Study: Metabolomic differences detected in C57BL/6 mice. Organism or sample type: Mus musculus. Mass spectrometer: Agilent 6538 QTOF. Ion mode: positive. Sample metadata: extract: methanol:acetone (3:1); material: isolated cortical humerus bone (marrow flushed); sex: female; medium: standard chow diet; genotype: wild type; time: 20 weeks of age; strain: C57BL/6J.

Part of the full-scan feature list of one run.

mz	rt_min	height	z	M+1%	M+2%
503.243	4.71	1.3e3	-	-	-
451.315	4.71	1.1e3	-	-	-
489.290	4.73	4.3e3	-	-	-
283.066	4.73	3.7e3	-	-	-
509.252	4.73	3.3e3	-	-	-
239.105	4.73	3.2e3	-	-	-
365.100	4.73	2.9e3	-	-	-
699.406	4.73	2.7e3	-	-	-
227.042	4.73	2.4e3	-	-	-
449.293	4.73	2.4e3	-	-	-
477.233	4.73	2.3e3	-	-	-
404.198	4.73	1.7e3	-	-	-
291.151	4.73	1.5e3	-	-	-
525.229	4.73	1.5e3	-	-	-
499.210	4.73	1.3e3	-	-	-
686.580	4.73	1.3e3	-	-	-
459.241	4.73	1.3e3	-	-	-
772.512	4.75	8.1e3	1	48	-
461.255	4.75	7.8e3	-	-	-
585.369	4.75	7.8e3	1	34	-
172.130	4.75	5.9e3	-	-	-
796.513	4.75	5.5e3	-	-	-
194.020	4.75	5.2e3	-	-	-
129.098	4.75	5.1e3	-	-	-
706.395	4.75	5.0e3	2	113	-
599.386	4.75	4.7e3	1	35	-
290.120	4.75	4.2e3	-	-	-
421.267	4.75	3.7e3	-	-	-
441.331	4.75	3.6e3	-	-	-
695.924	4.75	3.1e3	-	-	-
820.513	4.75	2.8e3	1	60	-
483.239	4.75	2.6e3	-	-	-
268.268	4.75	2.5e3	-	-	-
408.390	4.75	2.4e3	-	-	-
415.208	4.75	1.5e3	-	-	-
160.132	4.75	1.3e3	-	-	-
835.492	4.75	1.2e3	-	-	-
243.019	4.75	1.2e3	-	-	-
262.129	4.75	1.2e3	-	-	-
830.495	4.77	8.3e3	1	64	-
